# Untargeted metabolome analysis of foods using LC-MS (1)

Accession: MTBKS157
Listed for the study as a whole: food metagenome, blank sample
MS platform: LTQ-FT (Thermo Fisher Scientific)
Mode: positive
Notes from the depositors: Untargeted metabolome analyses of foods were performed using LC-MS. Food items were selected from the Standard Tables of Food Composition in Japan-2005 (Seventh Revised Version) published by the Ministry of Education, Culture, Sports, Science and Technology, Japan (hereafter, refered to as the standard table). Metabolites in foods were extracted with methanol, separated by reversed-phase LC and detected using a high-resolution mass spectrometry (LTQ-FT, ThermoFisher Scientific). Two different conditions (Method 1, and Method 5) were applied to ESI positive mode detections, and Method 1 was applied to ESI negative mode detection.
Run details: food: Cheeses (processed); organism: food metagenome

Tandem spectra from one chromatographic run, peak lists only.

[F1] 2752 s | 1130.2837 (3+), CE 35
strong (>30%): 1086.9991 1330.2568 1330.9508 1387.5623
medium (5-30%): 713.3561 730.3865 1053.7578 1054.4156 1080.6750 1081.3560 1200.8457 1215.5706 1264.9622 1272.0585 1302.8171 1358.9835 1386.7866 1423.0891 1460.6371 1461.3802 1516.1063 1516.9314 1902.9813 1946.3440 1950.8728 1983.3430 1986.2102 1999.2356

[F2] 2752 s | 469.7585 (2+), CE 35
strong (>30%): 452.1701 453.1425 461.1973 755.4853 756.4736
medium (5-30%): 166.0370 304.3200 305.2431 313.0907 314.2424 322.2491 338.9899 340.1787 424.0262 424.9251 438.0840 454.3324 461.9420 582.4706 583.4959 608.4367 609.4722 610.5957 695.5375 696.5435 757.5145 773.5630 774.4981

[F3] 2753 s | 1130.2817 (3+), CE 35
strong (>30%): 1086.7780 1330.4083 1387.0490
medium (5-30%): 713.3851 1053.7764 1081.0275 1200.3059 1215.4683 1264.7146 1265.3832 1302.5844 1321.2898 1359.0304 1422.8774 1423.6311 1460.5483 1515.8890 1581.4484 1954.9054 1966.3186 1980.7047 1983.2911
weak (<5%): 696.0264 730.4485 1048.2155 1524.4376 1580.0789 1979.3235

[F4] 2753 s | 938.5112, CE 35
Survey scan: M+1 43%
strong (>30%): 809.5803 920.5673 921.5891
medium (5-30%): 626.4809 627.5185 745.5645 773.5227 774.5336 791.5601 792.5550 810.5907 922.6793
weak (<5%): 452.4000

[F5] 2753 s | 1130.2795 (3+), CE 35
strong (>30%): 1086.9585 1330.7688 1934.1549
medium (5-30%): 730.4120 1053.9868 1054.8206 1081.1484 1200.4740 1264.6274 1265.3391 1302.4022 1330.0114 1359.1090 1387.1112 1387.8558 1423.1857 1460.8251 1516.5367 1964.7968
weak (<5%): 696.3533 713.3988 1011.2988 1077.6987 1215.5764 1321.5376 1461.4742

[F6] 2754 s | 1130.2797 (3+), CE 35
strong (>30%): 1086.6445 1330.4282 1386.9413
medium (5-30%): 696.4727 713.4421 730.4141 1053.7584 1080.9585 1200.4230 1215.3313 1264.9335 1302.5619 1321.4270 1358.9852 1422.9883 1460.5123 1516.0398 1903.6366 1947.8063 1967.3475 1983.7372
weak (<5%): 973.5597 1048.0736 1054.6748

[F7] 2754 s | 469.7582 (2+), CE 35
strong (>30%): 452.2143 453.2151 460.8137 608.4632 755.5053 756.4428
medium (5-30%): 166.0722 304.2693 313.1636 314.2675 322.3279 339.0628 424.0464 425.1244 438.5411 461.4411 582.4317 583.4867 609.4467 695.4699 696.5772 757.4600 773.4637
weak (<5%): 305.2168 340.0999 357.1292 378.3939 774.4517

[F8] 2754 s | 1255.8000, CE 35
strong (>30%): 1057.6088 1217.2301 1223.0055
medium (5-30%): 781.4160 834.4058 935.9734 985.7765 1088.5823 1103.4745 1106.7273 1137.4681 1162.5074 1173.7527 1210.9537 1213.3698 1218.9573 1237.5125 1238.3944 1240.7484

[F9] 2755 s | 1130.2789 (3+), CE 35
strong (>30%): 1086.7771 1330.4094 1386.9675
medium (5-30%): 696.2645 713.5469 730.4979 1048.0255 1053.7946 1080.8949 1200.3710 1215.3198 1264.9099 1302.3220 1321.5261 1358.9232 1422.7799 1460.3481 1460.9926 1516.0476 1524.5316 1580.0110 1952.0953 1973.4747 1994.6595
weak (<5%): 617.2612 1054.8311 1940.9034 1987.0256

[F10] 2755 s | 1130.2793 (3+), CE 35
strong (>30%): 1053.9813 1086.9387 1330.2391 1330.9738 1387.4127
medium (5-30%): 696.3708 713.3530 730.3884 1010.9631 1081.1663 1200.4070 1215.4375 1265.0273 1302.3220 1321.3845 1358.9805 1386.7854 1388.0397 1422.9052 1423.6952 1460.6531 1461.4144 1515.8315 1516.7377 1943.5065
weak (<5%): 600.2622 1201.2638 1303.1260

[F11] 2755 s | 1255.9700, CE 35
strong (>30%): 1057.5547 1217.1139 1223.2466
medium (5-30%): 583.4769 781.5453 1035.6694 1106.5750 1173.9382 1211.0712 1234.9800 1236.4371 1238.2982
weak (<5%): 1007.0587 1214.1506 1217.8595 1233.1265

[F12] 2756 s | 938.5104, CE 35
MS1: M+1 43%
strong (>30%): 809.5615 920.5855 921.5832
medium (5-30%): 626.4904 627.5651 745.6145 773.5440 774.5229 791.6044 792.5425 810.6568 922.6013
weak (<5%): 695.4799

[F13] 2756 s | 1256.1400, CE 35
strong (>30%): 1223.3490
medium (5-30%): 583.3448 781.4254 891.1232 898.8126 1047.1143 1057.6122 1106.5593 1121.6260 1175.2102 1197.0276 1211.2542 1212.0276 1217.0701 1218.0156 1224.0630 1238.1105

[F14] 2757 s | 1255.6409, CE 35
strong (>30%): 1057.6333 1223.0085
medium (5-30%): 781.5242 1051.9728 1093.2859 1098.3403 1106.5848 1168.7168 1173.9573 1210.8585 1214.2114 1216.7792 1217.6451 1219.3435 1223.6321
weak (<5%): 1020.9556 1171.3423 1234.9424

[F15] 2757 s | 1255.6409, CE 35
strong (>30%): 1057.5492 1217.0317 1223.0322
medium (5-30%): 781.5151 975.1110 1106.6333 1159.6248 1167.6951 1173.6052 1174.4800 1187.0085 1211.2203 1233.1921 1234.7830 1236.3154
weak (<5%): 753.4458 1128.0875 1148.1339 1162.5344 1237.3975 1238.5291

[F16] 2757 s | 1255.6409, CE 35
strong (>30%): 1223.3024
medium (5-30%): 781.4956 1057.6541 1106.7532 1206.0630 1217.6279 1236.5798 1238.2816
weak (<5%): 1117.2944 1132.1948 1147.2109 1156.6334 1190.1794 1207.3188

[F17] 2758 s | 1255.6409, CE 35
strong (>30%): 1057.6378 1217.2494 1223.0828 1223.7372
medium (5-30%): 767.2103 781.5191 1043.9116 1086.0776 1179.0317 1218.0790 1219.3485 1231.0906 1236.6421 1239.0369

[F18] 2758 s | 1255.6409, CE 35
strong (>30%): 1057.6024 1138.9833 1212.8414 1216.8453 1217.4474 1222.7729 1223.4138
medium (5-30%): 678.1953 793.9707 855.8961 1080.3195 1106.5444 1136.2712 1158.4659 1201.4399 1210.8167 1211.5242 1219.0234 1226.1965

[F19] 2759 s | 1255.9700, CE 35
strong (>30%): 1223.0917
medium (5-30%): 694.6105 852.8506 1057.6112 1129.5619 1139.6826 1146.2811 1147.0613 1150.0596 1164.5930 1178.2737 1191.1763 1207.0270 1211.4384 1217.2334 1218.3254 1225.1674

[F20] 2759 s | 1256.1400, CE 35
strong (>30%): 1057.5981 1223.5536
medium (5-30%): 781.5931 1101.1423 1117.6240 1158.5703 1211.4672 1216.9150 1217.6973 1222.7529 1228.2756 1240.5864 1244.0499

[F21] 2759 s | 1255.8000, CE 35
strong (>30%): 1057.6331 1222.9725
medium (5-30%): 781.5711 1098.5414 1106.5721 1174.0322 1205.6438 1210.1931 1211.0072 1211.6195 1217.2363 1236.3307
weak (<5%): 1052.2114 1111.0776 1138.0500 1216.4969

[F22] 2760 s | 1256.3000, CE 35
strong (>30%): 1057.5874 1216.2639 1217.3643 1223.2681
medium (5-30%): 701.4961 1167.2865 1171.5315 1184.8983 1205.7780 1223.9541 1230.8458 1232.4182 1237.2705

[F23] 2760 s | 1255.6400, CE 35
strong (>30%): 1222.8192 1223.4752
medium (5-30%): 499.5673 781.4551 1057.1860 1057.7932 1058.6007 1106.4307 1112.5134 1171.2288 1189.8501 1207.9886 1210.3406 1211.0431 1213.7821 1217.1129 1227.7872 1237.4843 1238.2754

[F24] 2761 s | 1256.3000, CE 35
strong (>30%): 1057.6731 1222.9043 1223.5579 1227.8153 1230.8323 1238.7629
medium (5-30%): 781.4796 979.0237 1001.0461 1079.7910 1106.7301 1170.8113 1194.3384 1215.9690 1237.8179

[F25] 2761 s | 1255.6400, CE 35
strong (>30%): 1222.9446
medium (5-30%): 605.9524 781.8123 1057.6514 1143.0352 1202.2224 1211.6707 1212.4570 1216.7129 1217.5608 1224.4614 1234.9589 1238.6038

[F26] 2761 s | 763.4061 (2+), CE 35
strong (>30%): 1282.7206
medium (5-30%): 448.3121 479.4329 511.4481 678.5365 746.5285 871.6285 1019.6250 1330.9580 1382.6893

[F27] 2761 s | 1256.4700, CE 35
strong (>30%): 1057.5551 1216.5427 1223.3801 1230.8298
medium (5-30%): 941.8716 1088.8019 1214.1124 1227.9741 1231.4426 1232.1293 1233.1338 1238.8234

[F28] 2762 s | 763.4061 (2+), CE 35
strong (>30%): 871.4138 1019.6223 1282.6394
medium (5-30%): 244.1996 507.2662 655.3846 1020.7386 1283.6688
weak (<5%): 872.5571

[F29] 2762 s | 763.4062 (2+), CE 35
strong (>30%): 713.3368 754.2300 886.2700 1019.6924 1282.6093
medium (5-30%): 472.0621 479.5214 524.1866 562.2228 609.4543 657.7501 744.6450 881.5164 958.7883
weak (<5%): 1522.5889

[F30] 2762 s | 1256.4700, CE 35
strong (>30%): 1057.6687 1222.7361 1223.5535 1227.9419 1230.9037
medium (5-30%): 781.4802 834.7283 1174.4031 1208.1868 1211.2756 1216.9391 1217.6223 1220.9193 1224.1848 1231.6346 1235.9658 1243.5004

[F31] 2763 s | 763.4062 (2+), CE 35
strong (>30%): 1019.5664 1282.6654
medium (5-30%): 244.1454 507.2708 655.4177 871.4916 1020.6644 1283.6495
weak (<5%): 479.4450 872.5693

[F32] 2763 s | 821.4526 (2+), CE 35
strong (>30%): 730.3491 736.5368 738.9758
medium (5-30%): 653.9151 662.5628 724.9992 791.5420 804.1492 905.5290 980.3895 1018.6495 1117.6385 1207.5715 1303.6316 1320.6476
weak (<5%): 322.1950 682.6379

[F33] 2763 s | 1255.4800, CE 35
strong (>30%): 1222.9844
medium (5-30%): 875.9883 899.1749 1057.8049 1111.9797 1176.2316 1202.6296 1216.9412 1237.4365

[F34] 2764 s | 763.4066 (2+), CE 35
strong (>30%): 871.6219 878.5965 969.8706 1019.7584
medium (5-30%): 244.0981 417.4020 513.5231 534.5979 567.6467 646.4454 655.5121 745.3651 886.5024 899.7407 930.7747 1188.3203

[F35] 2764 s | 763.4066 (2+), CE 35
strong (>30%): 1019.5930 1282.6615
medium (5-30%): 244.1884 507.2949 655.3878 871.4282 1020.5778 1283.7865

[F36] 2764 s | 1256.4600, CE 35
strong (>30%): 1057.5122 1216.3444 1223.4755 1231.0194
medium (5-30%): 1058.6547 1089.0647 1173.5977 1211.5171 1213.1721 1217.1907 1228.0095 1232.2072 1233.4480 1236.5215

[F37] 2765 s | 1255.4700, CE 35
strong (>30%): 1216.7621 1219.2139 1222.8618
medium (5-30%): 1057.1364 1057.7825 1082.4869 1096.1520 1097.4805 1104.3103 1118.8354 1161.8298 1162.5859 1173.4261 1176.2552 1188.7075 1202.7252 1228.0255 1232.1957 1237.1775 1238.2874

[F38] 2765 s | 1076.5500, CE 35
strong (>30%): 340.5417 697.5521 832.5890 866.1842 915.2544 924.0658 1012.0504 1021.6368 1051.6018 1055.5730 1058.8281

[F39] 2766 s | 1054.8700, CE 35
strong (>30%): 941.8489 1037.5754

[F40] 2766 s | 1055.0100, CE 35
strong (>30%): 984.0916 1023.3317 1036.6318 1037.7238

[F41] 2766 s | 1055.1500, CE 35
strong (>30%): 812.5148 934.2489 996.0334 1008.7659 1037.1997 1037.9111

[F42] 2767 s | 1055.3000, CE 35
strong (>30%): 1037.9276 1038.5981
medium (5-30%): 574.3705 731.5059 742.6857 987.2444 1002.8884 1019.9268 1022.0581 1030.4375

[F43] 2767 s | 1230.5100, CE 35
strong (>30%): 1202.7794
medium (5-30%): 1068.2572 1094.7451 1133.0073 1183.6558 1184.5902

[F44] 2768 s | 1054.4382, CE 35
strong (>30%): 987.0404 1019.5491 1021.9448 1037.8177 1038.7373
medium (5-30%): 943.9548 985.9005 1036.0575

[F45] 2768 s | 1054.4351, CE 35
strong (>30%): 414.3857 813.7252 941.7537 1037.0587 1038.5576

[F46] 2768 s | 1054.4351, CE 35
strong (>30%): 777.6506 941.8395 1024.8898 1036.6219 1038.0126 1038.6654

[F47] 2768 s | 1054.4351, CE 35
strong (>30%): 1038.3250
medium (5-30%): 987.1152 1020.1742 1021.8843 1039.1735 1040.1144

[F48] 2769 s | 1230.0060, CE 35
strong (>30%): 1094.7151 1151.8405 1158.4014 1184.0874 1191.8398 1202.7241 1210.7426
medium (5-30%): 821.5078 898.7318 1152.6995 1156.9526 1180.6382 1211.4283

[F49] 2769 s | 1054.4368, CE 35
strong (>30%): 684.5233 765.6908 821.1606 822.1128 854.2991 923.4440 1021.8893 1036.2876 1037.5325

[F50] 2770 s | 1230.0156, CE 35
strong (>30%): 1183.9634 1191.9490
medium (5-30%): 821.6526 898.7760 969.6355 1036.2871 1094.7544 1101.3220 1151.7542 1152.8710 1158.2521 1180.4551 1200.4946 1202.7690 1210.8113

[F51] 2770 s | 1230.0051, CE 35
strong (>30%): 1151.7478 1184.1685 1192.0369 1210.8849
medium (5-30%): 821.7686 898.7487 1034.5813 1094.7778 1095.7317 1132.5112 1152.8931 1158.1707 1180.4244 1185.2780 1203.0189
